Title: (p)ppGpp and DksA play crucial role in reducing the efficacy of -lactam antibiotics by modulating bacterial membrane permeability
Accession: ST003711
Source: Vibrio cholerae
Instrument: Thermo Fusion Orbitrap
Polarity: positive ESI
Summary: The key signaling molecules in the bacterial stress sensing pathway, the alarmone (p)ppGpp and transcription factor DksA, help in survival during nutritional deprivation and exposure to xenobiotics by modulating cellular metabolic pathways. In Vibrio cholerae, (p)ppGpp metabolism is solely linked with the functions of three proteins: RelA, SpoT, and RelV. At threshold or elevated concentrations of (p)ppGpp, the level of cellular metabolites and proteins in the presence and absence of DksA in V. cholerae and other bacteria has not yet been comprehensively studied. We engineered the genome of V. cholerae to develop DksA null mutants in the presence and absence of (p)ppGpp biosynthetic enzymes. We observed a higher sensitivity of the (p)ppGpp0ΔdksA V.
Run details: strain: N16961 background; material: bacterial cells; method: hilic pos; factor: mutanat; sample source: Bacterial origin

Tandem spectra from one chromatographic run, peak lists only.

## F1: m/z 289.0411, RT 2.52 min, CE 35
peak_mz	rel. int.
57.070	80
58.058	57
98.872	61
124.866	61
149.971	68
149.978	100
150.002	61
181.191	64
182.969	64
265.045	59

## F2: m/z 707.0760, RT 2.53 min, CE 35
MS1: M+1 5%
peak_mz	rel. int.
71.038	8
88.064	25
105.091	2
124.041	2
177.044	66
194.071	3
230.048	10
283.051	100
336.055	37
389.058	4

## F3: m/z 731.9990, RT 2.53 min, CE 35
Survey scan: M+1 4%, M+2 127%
peak_mz	rel. int.
91.967	67
108.993	100
110.991	21
197.974	44
199.971	28
303.981	41
305.978	67
356.984	31
358.981	55
360.978	19

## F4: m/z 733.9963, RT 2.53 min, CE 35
peak_mz	rel. int.
91.967	55
108.993	100
110.991	30
197.974	36
199.971	41
303.980	25
305.978	72
307.975	44
358.981	56
360.978	44

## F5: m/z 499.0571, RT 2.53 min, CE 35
peak_mz	rel. int.
71.038	33
73.034	8
88.064	100
90.061	32
105.091	11
177.044	78
179.041	79
181.038	23
285.048	23
287.045	10

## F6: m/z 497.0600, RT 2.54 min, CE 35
peak_mz	rel. int.
71.037	33
88.064	83
90.061	10
105.091	6
124.041	9
177.044	100
179.041	55
207.116	6
283.051	14
285.048	10

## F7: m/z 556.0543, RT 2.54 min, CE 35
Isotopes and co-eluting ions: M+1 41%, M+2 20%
peak_mz	rel. int.
88.064	54
90.061	32
177.044	27
179.041	98
181.038	44
285.048	40
287.045	100
289.043	46
340.048	31
342.046	30

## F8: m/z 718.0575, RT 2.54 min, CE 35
peak_mz	rel. int.
88.064	40
90.061	33
177.044	24
179.041	75
181.038	52
285.048	61
287.045	100
289.042	58
340.048	38
342.045	32

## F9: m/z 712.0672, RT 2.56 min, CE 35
peak_mz	rel. int.
71.037	18
88.064	41
177.044	71
179.041	57
283.051	61
285.048	100
287.045	40
336.055	23
338.052	55
340.049	27

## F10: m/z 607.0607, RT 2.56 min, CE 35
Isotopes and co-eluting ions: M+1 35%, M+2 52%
peak_mz	rel. int.
71.037	25
88.064	51
90.061	29
177.044	62
179.041	73
283.051	31
285.048	100
287.045	66
338.051	39
340.048	55

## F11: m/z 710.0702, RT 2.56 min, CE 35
peak_mz	rel. int.
71.037	18
88.064	46
177.044	89
179.041	43
283.051	100
284.047	15
285.048	92
336.055	33
337.053	16
338.052	55

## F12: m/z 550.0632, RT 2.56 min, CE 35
peak_mz	rel. int.
71.037	25
88.064	74
177.044	100
179.041	35
230.048	17
232.044	11
283.051	88
285.048	78
336.055	44
338.052	48

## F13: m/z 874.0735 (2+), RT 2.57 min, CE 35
peak_mz	rel. int.
177.044	53
179.041	56
285.048	67
338.052	100
339.050	36
340.049	99
393.052	38
446.055	43
472.557	50
473.556	51

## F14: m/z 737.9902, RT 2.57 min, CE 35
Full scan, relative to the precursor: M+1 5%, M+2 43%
peak_mz	rel. int.
91.967	56
93.964	36
108.993	100
110.991	71
199.971	50
305.978	47
307.975	89
309.972	51
360.978	73
362.975	55

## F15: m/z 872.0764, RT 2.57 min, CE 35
peak_mz	rel. int.
177.044	62
179.041	61
283.051	62
285.048	89
336.054	45
338.052	100
340.049	55
391.055	53
393.052	32
446.055	35

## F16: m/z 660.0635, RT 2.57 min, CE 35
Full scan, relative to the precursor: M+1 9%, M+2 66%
peak_mz	rel. int.
71.037	20
88.064	40
90.061	19
177.044	38
179.041	56
283.051	40
285.048	100
287.045	68
338.051	21
340.049	31

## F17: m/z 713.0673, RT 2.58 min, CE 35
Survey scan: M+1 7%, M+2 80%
peak_mz	rel. int.
177.044	89
179.042	100
181.038	22
283.051	10
285.048	23
287.045	12
336.055	8
338.052	29
340.049	25
342.046	5

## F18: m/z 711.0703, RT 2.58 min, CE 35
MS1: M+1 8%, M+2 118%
peak_mz	rel. int.
71.038	18
88.064	33
177.044	78
179.041	50
283.051	69
285.048	100
287.045	25
336.055	20
338.052	41
340.049	14

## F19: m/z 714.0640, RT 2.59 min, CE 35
peak_mz	rel. int.
88.064	45
177.044	61
179.041	77
181.038	21
283.051	37
285.048	100
286.044	17
287.045	69
338.052	45
340.049	43

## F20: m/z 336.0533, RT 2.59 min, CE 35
peak_mz	rel. int.
55.083	29
59.049	87
71.086	64
85.102	42
87.058	41
88.064	74
103.076	100
112.896	81

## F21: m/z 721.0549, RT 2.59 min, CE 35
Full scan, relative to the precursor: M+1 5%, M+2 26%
peak_mz	rel. int.
88.064	31
90.061	33
179.041	58
181.038	79
285.048	23
287.045	79
289.042	100
291.039	37
342.046	34
344.043	28

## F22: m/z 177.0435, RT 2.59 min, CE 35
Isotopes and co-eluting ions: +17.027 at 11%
peak_mz	rel. int.
62.166	65
72.825	60
74.751	67
77.172	60
103.439	71
106.196	61
108.526	55
134.914	65
136.062	100
164.493	63

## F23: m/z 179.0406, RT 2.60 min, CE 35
peak_mz	rel. int.
53.986	17
107.085	19
119.035	23
137.046	100
138.050	93
143.931	19
165.882	18

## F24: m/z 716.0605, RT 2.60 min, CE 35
peak_mz	rel. int.
88.064	50
177.044	46
179.041	90
181.038	43
285.048	92
287.045	100
289.042	39
340.049	56
342.046	27
575.506	32

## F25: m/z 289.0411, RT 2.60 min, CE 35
peak_mz	rel. int.
57.070	100
149.977	86
149.994	96
174.155	83
287.130	75

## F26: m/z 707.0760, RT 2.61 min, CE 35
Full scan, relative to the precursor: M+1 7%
peak_mz	rel. int.
71.038	8
88.064	28
105.091	3
124.041	3
177.044	66
194.071	3
230.048	11
283.051	100
336.055	39
389.058	5

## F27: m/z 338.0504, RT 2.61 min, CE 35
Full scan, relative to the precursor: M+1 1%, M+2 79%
peak_mz	rel. int.
71.037	60
88.064	100
88.067	26
105.903	28
112.896	55
114.893	35
154.114	26
229.941	35
292.689	30
317.902	29

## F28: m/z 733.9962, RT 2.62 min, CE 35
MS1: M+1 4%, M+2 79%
peak_mz	rel. int.
91.967	67
108.993	100
110.991	34
197.974	32
199.971	45
303.981	27
305.978	73
307.975	48
358.981	54
360.978	47

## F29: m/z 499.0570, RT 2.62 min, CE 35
peak_mz	rel. int.
71.037	27
88.064	100
90.061	39
130.846	9
177.044	81
179.041	82
285.048	13
287.045	13
338.051	9
495.655	8

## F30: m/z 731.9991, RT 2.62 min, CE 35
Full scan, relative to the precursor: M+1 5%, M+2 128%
peak_mz	rel. int.
91.967	62
108.993	100
197.974	40
199.971	35
303.981	54
305.978	72
307.975	20
356.984	28
358.981	58
360.978	19

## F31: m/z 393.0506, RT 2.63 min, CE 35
peak_mz	rel. int.
57.070	4
209.129	3
293.187	3
302.187	5
376.261	100

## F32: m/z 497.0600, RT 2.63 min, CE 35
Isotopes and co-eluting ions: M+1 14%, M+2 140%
peak_mz	rel. int.
71.037	20
88.064	89
149.964	15
149.984	22
150.001	19
177.044	100
179.041	55
217.061	16
285.047	21
358.783	15

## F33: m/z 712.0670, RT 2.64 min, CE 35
peak_mz	rel. int.
88.064	41
177.044	69
179.041	50
283.051	60
285.048	100
286.044	15
287.045	39
336.054	18
338.052	53
340.049	20

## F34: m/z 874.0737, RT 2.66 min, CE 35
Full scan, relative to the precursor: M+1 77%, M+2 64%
peak_mz	rel. int.
68.086	36
177.044	62
179.041	57
283.050	42
285.048	84
287.045	57
338.051	100
340.048	93
391.055	54
393.052	51

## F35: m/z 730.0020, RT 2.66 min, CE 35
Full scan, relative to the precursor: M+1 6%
peak_mz	rel. int.
91.967	66
108.994	100
126.020	13
197.974	53
199.971	17
250.977	15
303.981	63
305.978	44
356.984	51
358.981	44

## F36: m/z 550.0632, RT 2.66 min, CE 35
peak_mz	rel. int.
88.064	100
125.840	75
149.995	72
177.044	78
209.083	82
214.834	71
233.283	71
239.787	71
489.686	75
546.757	75

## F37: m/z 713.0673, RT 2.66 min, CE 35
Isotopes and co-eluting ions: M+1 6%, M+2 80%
peak_mz	rel. int.
177.044	85
179.041	100
181.038	23
283.051	12
285.048	31
287.045	15
336.054	8
338.052	35
340.049	26
342.045	6

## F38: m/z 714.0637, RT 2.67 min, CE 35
peak_mz	rel. int.
88.064	46
177.044	64
179.041	80
181.038	27
283.051	51
285.049	100
287.045	68
288.042	29
338.051	55
340.049	43

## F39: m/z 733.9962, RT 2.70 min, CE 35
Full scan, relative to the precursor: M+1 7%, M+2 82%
peak_mz	rel. int.
91.967	65
108.993	100
110.991	30
197.974	42
199.970	40
303.981	29
305.978	67
307.975	46
358.981	58
360.978	49

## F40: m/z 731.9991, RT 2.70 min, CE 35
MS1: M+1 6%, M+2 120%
peak_mz	rel. int.
91.967	63
108.993	100
110.991	21
197.974	42
199.970	27
303.981	43
305.978	69
356.983	25
358.981	56
360.978	20

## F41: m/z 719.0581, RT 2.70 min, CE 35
peak_mz	rel. int.
83.115	33
179.041	51
181.038	41
218.901	35
287.046	84
289.041	45
342.044	51
445.121	34
577.520	100
578.525	64

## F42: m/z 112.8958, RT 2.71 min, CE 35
peak_mz	rel. int.
52.946	37
108.917	30
112.896	100

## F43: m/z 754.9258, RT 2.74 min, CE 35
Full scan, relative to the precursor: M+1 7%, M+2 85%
peak_mz	rel. int.
112.896	69
129.923	100
131.920	34
218.903	50
220.901	59
273.903	25
326.907	63
328.903	42
379.910	66
381.907	55

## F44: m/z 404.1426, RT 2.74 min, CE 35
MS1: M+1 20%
peak_mz	rel. int.
136.062	100
268.105	35

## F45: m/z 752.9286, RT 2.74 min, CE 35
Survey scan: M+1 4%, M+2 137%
peak_mz	rel. int.
112.896	76
129.923	100
131.920	23
218.903	52
220.900	50
324.910	36
326.907	65
377.912	39
379.910	64
381.908	24

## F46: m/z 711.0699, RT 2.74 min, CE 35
peak_mz	rel. int.
88.064	40
148.057	27
177.044	100
179.041	39
283.051	52
285.048	94
289.885	27
300.179	26
450.382	25
470.194	25

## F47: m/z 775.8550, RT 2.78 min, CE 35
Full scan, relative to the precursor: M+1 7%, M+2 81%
peak_mz	rel. int.
186.829	93
188.826	80
239.832	66
241.830	100
243.827	32
294.833	31
347.836	53
349.834	44
400.840	57
402.838	55

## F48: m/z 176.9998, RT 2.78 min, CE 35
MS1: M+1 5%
peak_mz	rel. int.
75.031	60
93.973	67
106.951	69
124.890	66
136.062	100
146.972	68
149.978	77
149.997	86
150.008	74
166.140	56

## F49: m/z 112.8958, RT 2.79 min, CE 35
peak_mz	rel. int.
51.727	27
53.241	29
53.591	26
59.549	26
64.360	27
74.713	30
77.386	27
79.863	31
87.079	28
112.896	100

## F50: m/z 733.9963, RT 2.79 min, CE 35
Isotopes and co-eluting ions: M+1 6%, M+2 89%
peak_mz	rel. int.
91.967	58
108.993	100
110.990	33
197.973	32
199.970	28
303.981	22
305.977	81
307.975	61
358.981	40
360.978	50

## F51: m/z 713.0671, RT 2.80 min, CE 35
peak_mz	rel. int.
83.974	58
102.968	56
112.896	85
177.044	100
283.051	67
285.049	72
334.141	62
397.315	55
428.394	63
528.105	54

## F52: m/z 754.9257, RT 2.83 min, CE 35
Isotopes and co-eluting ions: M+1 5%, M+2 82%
peak_mz	rel. int.
112.896	100
129.923	92
131.920	46
218.903	53
220.900	75
324.910	37
326.907	63
328.904	42
379.911	69
381.907	53

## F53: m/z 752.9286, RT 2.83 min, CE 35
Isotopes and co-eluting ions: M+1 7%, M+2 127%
peak_mz	rel. int.
112.896	78
129.923	100
218.903	58
220.900	52
273.903	27
324.910	48
326.907	70
377.914	37
379.910	93
381.906	24

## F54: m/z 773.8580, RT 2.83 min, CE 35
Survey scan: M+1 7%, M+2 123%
peak_mz	rel. int.
186.829	100
188.827	57
239.832	100
241.830	83
292.836	26
345.840	32
347.836	47
398.843	31
400.841	58
402.838	32

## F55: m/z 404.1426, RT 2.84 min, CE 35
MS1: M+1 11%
peak_mz	rel. int.
112.940	22
136.062	100
161.896	26
170.977	23
175.133	22
176.140	21
207.754	22
248.770	21
268.105	28
358.226	22

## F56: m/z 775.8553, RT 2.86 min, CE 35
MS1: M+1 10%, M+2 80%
peak_mz	rel. int.
186.829	100
188.826	75
239.832	54
241.830	91
243.827	27
345.840	21
347.836	44
349.834	41
400.840	47
402.838	49

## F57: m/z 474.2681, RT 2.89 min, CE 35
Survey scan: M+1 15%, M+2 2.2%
peak_mz	rel. int.
56.071	12
59.061	100
69.038	10
70.104	10
94.129	12
189.915	13
215.938	12

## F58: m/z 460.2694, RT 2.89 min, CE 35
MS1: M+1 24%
peak_mz	rel. int.
93.925	43
93.945	42
119.086	100
159.086	40
334.265	51

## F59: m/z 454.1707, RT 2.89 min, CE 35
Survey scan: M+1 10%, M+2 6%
peak_mz	rel. int.
52.063	30
103.047	30
112.896	100
114.893	53
242.725	32
273.281	35
280.855	39
347.216	35
415.989	35
417.771	38

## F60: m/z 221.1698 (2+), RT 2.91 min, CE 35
peak_mz	rel. int.
58.066	91
62.060	17
81.070	41
84.081	18
102.092	100
123.117	55
221.171	61
258.171	59
302.197	12
380.281	11

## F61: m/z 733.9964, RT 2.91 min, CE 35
peak_mz	rel. int.
91.967	70
108.993	100
191.029	34
197.973	40
199.971	81
241.270	31
303.982	37
305.977	95
307.973	60
358.980	40

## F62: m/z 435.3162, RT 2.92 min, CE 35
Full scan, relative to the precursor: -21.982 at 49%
peak_mz	rel. int.
59.061	100
112.896	59
117.007	30
180.061	33
188.833	33
410.410	30

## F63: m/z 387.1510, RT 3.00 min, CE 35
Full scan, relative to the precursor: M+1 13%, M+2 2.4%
peak_mz	rel. int.
112.051	100
173.547	4

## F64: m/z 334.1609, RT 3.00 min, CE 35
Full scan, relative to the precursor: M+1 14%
peak_mz	rel. int.
52.064	3
59.061	100
59.944	3
112.896	42
121.919	3
196.057	3

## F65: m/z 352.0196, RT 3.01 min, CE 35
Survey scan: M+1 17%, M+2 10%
peak_mz	rel. int.
68.041	24
99.043	20
112.860	22
145.104	26
146.914	21
154.870	20
157.130	23
352.020	100

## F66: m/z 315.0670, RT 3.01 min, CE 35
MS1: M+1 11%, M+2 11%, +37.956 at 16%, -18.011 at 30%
peak_mz	rel. int.
84.982	95
131.985	87
133.172	100
136.896	94
149.995	84
150.005	95
288.204	94

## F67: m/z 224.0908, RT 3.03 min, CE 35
peak_mz	rel. int.
95.025	4
96.028	2
112.051	100
113.048	16
113.054	72

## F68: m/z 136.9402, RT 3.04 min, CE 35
peak_mz	rel. int.
81.070	45
106.961	41
119.035	100

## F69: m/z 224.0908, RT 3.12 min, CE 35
peak_mz	rel. int.
95.024	3
96.028	2
112.051	100
112.896	2
113.048	14
113.054	70

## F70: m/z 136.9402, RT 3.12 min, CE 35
peak_mz	rel. int.
58.890	35
81.070	37
102.899	35
119.036	100

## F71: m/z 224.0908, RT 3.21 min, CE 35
peak_mz	rel. int.
95.024	3
112.051	100
113.048	15
113.054	69

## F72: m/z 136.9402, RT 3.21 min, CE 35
peak_mz	rel. int.
55.029	51
119.036	100
130.086	50

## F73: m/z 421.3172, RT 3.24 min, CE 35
peak_mz	rel. int.
85.984	45
90.935	45
112.896	78
114.893	50
169.925	54
216.216	63
230.928	51
269.121	46
376.261	100
398.030	49

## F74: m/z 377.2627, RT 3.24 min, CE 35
peak_mz	rel. int.
102.907	31
105.883	33
114.893	37
133.971	28
150.880	32
172.087	34
243.089	100
265.934	31
359.137	32
377.265	81

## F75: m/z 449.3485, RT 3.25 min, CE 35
peak_mz	rel. int.
59.890	44
74.097	100
105.942	41
112.896	70
114.893	96
149.962	65
237.760	45
294.085	46
294.900	47
377.188	46

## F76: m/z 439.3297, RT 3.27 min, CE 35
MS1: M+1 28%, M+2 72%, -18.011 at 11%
peak_mz	rel. int.
58.905	2
62.060	4
73.906	2
102.092	16
112.896	4
202.181	100
329.871	2

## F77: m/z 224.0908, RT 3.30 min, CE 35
peak_mz	rel. int.
95.024	3
112.051	100
112.896	3
113.048	15
113.054	70
178.073	3

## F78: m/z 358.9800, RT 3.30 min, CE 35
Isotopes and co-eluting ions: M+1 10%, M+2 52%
peak_mz	rel. int.
55.027	7
59.991	11
88.022	55
116.053	100
195.844	8
312.315	7
358.981	46

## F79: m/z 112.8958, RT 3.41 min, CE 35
peak_mz	rel. int.
69.045	29
94.040	20
95.025	100
112.896	31

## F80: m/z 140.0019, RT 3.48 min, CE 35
peak_mz	rel. int.
58.018	80
63.254	88
77.398	96
83.800	90
86.490	93
93.045	100
102.192	82

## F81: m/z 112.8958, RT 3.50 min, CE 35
peak_mz	rel. int.
94.111	41
95.024	86
112.896	100

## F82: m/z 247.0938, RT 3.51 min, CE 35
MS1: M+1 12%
peak_mz	rel. int.
50.934	3
52.939	3
112.896	30
114.894	18
136.062	100
159.965	4
201.934	4
247.095	13

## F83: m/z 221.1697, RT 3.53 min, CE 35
peak_mz	rel. int.
58.065	89
59.049	36
81.070	43
102.092	100
123.117	53

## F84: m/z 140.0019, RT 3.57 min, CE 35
peak_mz	rel. int.
53.779	92
60.679	87
69.034	99
71.780	93
83.737	85
129.703	100

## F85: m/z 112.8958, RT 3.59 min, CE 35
peak_mz	rel. int.
55.035	41
95.024	65
112.896	100

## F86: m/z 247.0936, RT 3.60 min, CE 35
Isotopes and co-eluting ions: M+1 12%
peak_mz	rel. int.
62.957	5
87.037	4
112.896	25
114.894	16
136.062	100
147.899	5
167.825	5
247.095	10

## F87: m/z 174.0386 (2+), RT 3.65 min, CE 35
peak_mz	rel. int.
51.848	16
52.085	17
62.247	16
90.356	17
100.076	75
101.154	19
174.040	100
180.742	17
227.080	18
285.443	17

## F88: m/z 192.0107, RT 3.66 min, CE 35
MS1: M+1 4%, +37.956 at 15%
peak_mz	rel. int.
61.802	67
76.208	66
86.685	67
90.293	66
100.953	81
105.455	62
105.726	69
120.888	79
127.407	87
173.548	100

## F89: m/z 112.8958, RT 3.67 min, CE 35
peak_mz	rel. int.
95.024	82
112.896	100

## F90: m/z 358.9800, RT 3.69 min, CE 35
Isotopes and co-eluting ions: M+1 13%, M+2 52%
peak_mz	rel. int.
52.991	8
52.992	8
59.991	14
60.940	9
88.022	53
116.053	100
141.830	8
286.841	9
286.860	9
358.981	46

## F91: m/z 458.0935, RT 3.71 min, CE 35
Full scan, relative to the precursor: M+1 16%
peak_mz	rel. int.
72.041	17
136.996	14
159.872	17
190.013	100
223.876	15
307.046	52

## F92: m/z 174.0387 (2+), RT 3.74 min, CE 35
peak_mz	rel. int.
68.354	10
87.102	12
93.692	11
94.849	11
95.615	10
100.076	40
137.294	10
144.081	12
174.039	100
185.129	12

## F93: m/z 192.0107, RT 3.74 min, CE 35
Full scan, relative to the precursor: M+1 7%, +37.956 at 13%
peak_mz	rel. int.
50.861	62
71.581	49
79.672	51
85.521	50
86.506	50
91.055	100
91.596	60
91.756	57
103.220	52
173.536	68

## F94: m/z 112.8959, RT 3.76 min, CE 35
peak_mz	rel. int.
56.989	27
58.077	24
62.067	26
80.002	26
94.093	28
95.024	51
112.896	100

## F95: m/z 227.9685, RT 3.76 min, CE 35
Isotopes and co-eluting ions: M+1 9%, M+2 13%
peak_mz	rel. int.
120.041	80
134.905	78
140.993	100
194.030	83
208.053	98

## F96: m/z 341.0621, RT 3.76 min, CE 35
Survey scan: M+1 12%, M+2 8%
peak_mz	rel. int.
78.099	3
114.121	4
114.893	10
143.944	4
155.132	5
190.013	100

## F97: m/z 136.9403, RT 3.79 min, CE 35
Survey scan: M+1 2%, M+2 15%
peak_mz	rel. int.
57.065	43
81.070	69
110.035	78
119.036	100
134.840	43

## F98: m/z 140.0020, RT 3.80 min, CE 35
peak_mz	rel. int.
50.093	97
52.299	96
93.552	88
101.520	100
108.842	86

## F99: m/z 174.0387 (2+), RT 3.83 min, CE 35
peak_mz	rel. int.
51.390	10
81.399	10
81.759	11
100.076	41
114.083	10
163.935	10
174.039	100
243.045	11
267.487	10
273.989	10

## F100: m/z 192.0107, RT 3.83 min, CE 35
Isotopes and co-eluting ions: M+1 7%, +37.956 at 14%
peak_mz	rel. int.
59.026	79
59.916	65
91.054	100
168.133	67
174.851	74

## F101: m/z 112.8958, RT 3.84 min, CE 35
peak_mz	rel. int.
61.912	44
112.896	100

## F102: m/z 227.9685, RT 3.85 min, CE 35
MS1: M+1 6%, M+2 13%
peak_mz	rel. int.
51.317	79
59.401	81
74.774	79
83.172	78
83.743	82
86.197	82
105.674	74
158.568	87
184.444	100
227.970	91

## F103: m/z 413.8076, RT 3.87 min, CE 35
peak_mz	rel. int.
112.896	100
114.131	8
114.894	47
129.854	7
162.025	7
227.970	9
262.760	9
262.779	7
299.373	7
314.905	7

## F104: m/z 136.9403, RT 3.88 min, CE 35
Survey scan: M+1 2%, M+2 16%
peak_mz	rel. int.
54.954	61
65.058	61
81.070	79
119.036	100

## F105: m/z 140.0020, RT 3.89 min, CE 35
peak_mz	rel. int.
58.985	70
93.045	100
98.994	69
129.947	78

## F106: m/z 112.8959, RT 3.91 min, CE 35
peak_mz	rel. int.
59.055	27
96.927	29
112.896	100

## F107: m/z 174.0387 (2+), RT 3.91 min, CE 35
peak_mz	rel. int.
53.638	13
74.772	13
79.688	13
93.957	14
100.076	33
132.081	13
137.289	14
174.039	100
226.758	14
275.402	14

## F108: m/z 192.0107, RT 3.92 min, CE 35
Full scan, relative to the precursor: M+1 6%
peak_mz	rel. int.
52.640	67
76.106	74
85.396	72
91.055	100
94.475	67
102.573	67
159.589	76
178.339	81

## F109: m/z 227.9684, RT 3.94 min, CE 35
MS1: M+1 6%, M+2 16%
peak_mz	rel. int.
61.069	93
70.056	100
79.911	89
79.961	87

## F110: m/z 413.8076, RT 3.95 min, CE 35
peak_mz	rel. int.
59.959	11
112.896	100
114.894	66
171.110	11
227.968	17
322.082	13
355.851	12
358.270	12
363.003	10
387.044	11

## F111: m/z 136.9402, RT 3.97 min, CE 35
peak_mz	rel. int.
57.001	36
57.041	45
71.890	46
81.070	63
109.051	50
119.036	100

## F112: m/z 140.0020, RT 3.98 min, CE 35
peak_mz	rel. int.
55.054	32
55.953	28
65.080	29
69.034	60
80.946	29
91.989	28
93.045	68
121.040	100
122.043	48

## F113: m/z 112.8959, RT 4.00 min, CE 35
peak_mz	rel. int.
95.130	34
100.993	38
112.896	100

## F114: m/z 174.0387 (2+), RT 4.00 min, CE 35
peak_mz	rel. int.
59.966	28
65.751	29
73.731	28
91.835	30
100.076	100
119.890	28
132.081	30
174.039	100
175.911	28
301.529	28

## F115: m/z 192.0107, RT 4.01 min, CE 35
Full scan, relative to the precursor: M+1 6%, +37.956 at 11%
peak_mz	rel. int.
55.656	89
60.477	72
62.385	92
72.509	80
83.072	70
89.722	73
91.055	100
91.058	78
93.231	72

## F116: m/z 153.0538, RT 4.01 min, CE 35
peak_mz	rel. int.
55.029	42
59.061	53
110.035	93
111.039	89
125.086	28
128.046	41
129.049	30
135.030	70
136.034	100
153.054	100

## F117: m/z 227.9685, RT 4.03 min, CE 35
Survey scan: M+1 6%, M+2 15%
peak_mz	rel. int.
57.897	97
58.000	80
74.044	87
109.013	91
124.889	100
135.178	86
218.980	82

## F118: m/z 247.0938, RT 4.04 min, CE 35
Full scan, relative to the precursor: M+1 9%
peak_mz	rel. int.
52.967	5
112.896	31
114.893	14
132.050	5
136.062	100
212.751	4
247.095	17
